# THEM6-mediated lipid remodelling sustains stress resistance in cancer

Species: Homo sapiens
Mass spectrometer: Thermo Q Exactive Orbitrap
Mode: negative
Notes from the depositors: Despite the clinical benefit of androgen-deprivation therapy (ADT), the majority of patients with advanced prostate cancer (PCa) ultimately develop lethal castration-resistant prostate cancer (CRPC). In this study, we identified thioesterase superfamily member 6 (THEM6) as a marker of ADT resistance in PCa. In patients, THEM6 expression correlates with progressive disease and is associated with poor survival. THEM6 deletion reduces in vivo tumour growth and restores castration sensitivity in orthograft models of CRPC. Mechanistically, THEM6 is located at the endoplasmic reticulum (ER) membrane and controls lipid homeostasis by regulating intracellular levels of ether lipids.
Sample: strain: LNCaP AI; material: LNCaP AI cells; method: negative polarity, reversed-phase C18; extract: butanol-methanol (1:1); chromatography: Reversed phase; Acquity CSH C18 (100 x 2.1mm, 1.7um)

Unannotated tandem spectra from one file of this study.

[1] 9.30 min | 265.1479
++++ [70-100%]: [265.148]
++ [10-30%]: [96.960]
+ [0-10%]: [105.874 / 257.917]

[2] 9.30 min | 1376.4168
++++ [70-100%]: [318.877 / 336.887]
+++ [30-70%]: [300.868]
++ [10-30%]: [198.918 / 216.928 / 219.150 / 245.085 / 270.090 / 282.856 / 553.205 / 576.099 / 960.040 / 1191.594]

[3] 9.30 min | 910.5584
++++ [70-100%]: [96.970]
+++ [30-70%]: [164.957]
++ [10-30%]: [78.959]
+ [0-10%]: [64.926 / 184.906 / 345.858 / 475.215 / 526.386 / 578.180]

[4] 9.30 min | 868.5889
++++ [70-100%]: [96.970]
++ [10-30%]: [78.959]
+ [0-10%]: [282.251 / 307.265 / 308.268 / 770.570]

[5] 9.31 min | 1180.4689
++++ [70-100%]: [300.867 / 318.878 / 336.887]
+++ [30-70%]: [216.929]
++ [10-30%]: [96.970 / 198.918 / 250.898 / 272.160 / 388.335 / 708.527]
+ [0-10%]: [101.933]

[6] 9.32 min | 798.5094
++++ [70-100%]: [255.233 / 281.249]
+++ [30-70%]: [700.530]
+ [0-10%]: [78.959 / 96.970 / 282.252 / 403.261 / 436.282]

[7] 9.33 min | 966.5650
++++ [70-100%]: [96.970]
+++ [30-70%]: [78.959]
++ [10-30%]: [176.937 / 194.947]
+ [0-10%]: [868.592]

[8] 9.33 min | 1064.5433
++++ [70-100%]: [96.970]
+++ [30-70%]: [78.959]
++ [10-30%]: [176.936 / 194.947 / 868.595]
+ [0-10%]: [144.897 / 168.844 / 327.667 / 487.593 / 505.590 / 650.286]

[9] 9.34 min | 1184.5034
++++ [70-100%]: [216.929]
+++ [30-70%]: [96.970 / 198.917]
+ [0-10%]: [141.052 / 314.906 / 495.174 / 691.240 / 1151.916]

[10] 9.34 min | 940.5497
++++ [70-100%]: [96.970]
++ [10-30%]: [78.959 / 176.936 / 194.947]
+ [0-10%]: [281.248]

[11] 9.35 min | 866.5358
++++ [70-100%]: [305.249]
+++ [30-70%]: [283.264 / 768.560]
++ [10-30%]: [96.970 / 279.233 / 281.249 / 307.265]
+ [0-10%]: [78.959 / 140.012 / 309.280]

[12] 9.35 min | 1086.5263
++++ [70-100%]: [198.918 / 216.929]
+++ [30-70%]: [78.959 / 96.970]
++ [10-30%]: [796.023]
+ [0-10%]: [392.694 / 885.685]

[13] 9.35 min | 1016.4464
++++ [70-100%]: [216.928 / 281.249 / 820.494]
+++ [30-70%]: [96.970 / 198.918 / 700.532]
++ [10-30%]: [78.959 / 255.234]
+ [0-10%]: [103.053 / 121.890 / 301.261 / 368.872 / 409.781 / 438.160 / 515.694]

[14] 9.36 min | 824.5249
++++ [70-100%]: [281.249]
++ [10-30%]: [305.248 / 462.300 / 726.548]
+ [0-10%]: [96.970 / 160.969 / 279.229 / 319.670 / 408.766 / 411.115 / 428.702 / 506.538 / 536.785 / 574.146]

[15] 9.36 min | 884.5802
++++ [70-100%]: [96.970]
+++ [30-70%]: [78.959]
+ [0-10%]: [76.976 / 90.943 / 112.986 / 825.491]

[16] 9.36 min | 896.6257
++++ [70-100%]: [96.970]
++ [10-30%]: [78.959 / 281.249]
+ [0-10%]: [700.529]

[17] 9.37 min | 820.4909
++++ [70-100%]: [281.249]
++ [10-30%]: [255.232 / 700.529]
+ [0-10%]: [282.251 / 436.287]

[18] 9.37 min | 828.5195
++++ [70-100%]: [281.249]
+++ [30-70%]: [269.249 / 730.542]
++ [10-30%]: [152.996 / 267.234 / 295.265]
+ [0-10%]: [78.959 / 96.969 / 305.248 / 337.314 / 347.102 / 366.424 / 466.289 / 541.438 / 741.550]

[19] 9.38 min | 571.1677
++++ [70-100%]: [473.190]
+ [0-10%]: [50.929 / 120.961 / 202.086 / 474.191 / 551.618]

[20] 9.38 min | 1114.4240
++++ [70-100%]: [216.928]
+++ [30-70%]: [281.249 / 314.907 / 700.532 / 820.490]
++ [10-30%]: [143.100 / 147.833 / 198.918 / 463.243 / 1021.630]

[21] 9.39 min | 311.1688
++++ [70-100%]: [311.169]
+ [0-10%]: [111.009 / 149.097 / 183.012 / 197.111]

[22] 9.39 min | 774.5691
++++ [70-100%]: [405.277]
+++ [30-70%]: [78.959]
++ [10-30%]: [423.289 / 687.531]
+ [0-10%]: [76.084 / 151.913 / 151.925 / 173.959 / 255.232 / 369.014 / 541.400 / 751.344]

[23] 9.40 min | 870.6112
++++ [70-100%]: [96.970]
+++ [30-70%]: [78.959]
++ [10-30%]: [96.960]
+ [0-10%]: [303.233]

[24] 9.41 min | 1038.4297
++++ [70-100%]: [96.970 / 281.251]
+++ [30-70%]: [78.959 / 700.533]
++ [10-30%]: [176.935 / 194.947 / 216.928 / 320.019 / 922.449]
+ [0-10%]: [116.993 / 126.921 / 171.940 / 305.746]

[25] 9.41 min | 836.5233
++++ [70-100%]: [319.264]
++ [10-30%]: [305.249 / 738.549]
+ [0-10%]: [72.066 / 79.011 / 268.865 / 281.250 / 291.235 / 320.267 / 328.936 / 436.283 / 804.947]

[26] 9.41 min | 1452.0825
++++ [70-100%]: [281.249 / 303.234]
+++ [30-70%]: [750.549]
++ [10-30%]: [174.068 / 186.194 / 204.876 / 215.221 / 304.235 / 326.673 / 360.979 / 379.841 / 423.911 / 700.534 / 701.525 / 751.555 / 948.973 / 1204.449]

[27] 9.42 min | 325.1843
++++ [70-100%]: [325.184]
+ [0-10%]: [57.023 / 71.091 / 183.012]

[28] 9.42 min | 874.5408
++++ [70-100%]: [329.249]
+++ [30-70%]: [776.561]
++ [10-30%]: [464.317]
+ [0-10%]: [78.959 / 96.970 / 285.259 / 303.233 / 446.303]

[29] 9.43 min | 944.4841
++++ [70-100%]: [281.249]
+++ [30-70%]: [726.545]
++ [10-30%]: [96.970 / 846.508]
+ [0-10%]: [78.959 / 198.919 / 292.344 / 400.182 / 462.301 / 767.605]

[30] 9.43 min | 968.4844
++++ [70-100%]: [303.233]
+++ [30-70%]: [96.970 / 750.547]
++ [10-30%]: [78.959 / 870.506]
+ [0-10%]: [198.919 / 259.242 / 353.432 / 463.290 / 492.231 / 740.631 / 785.189]
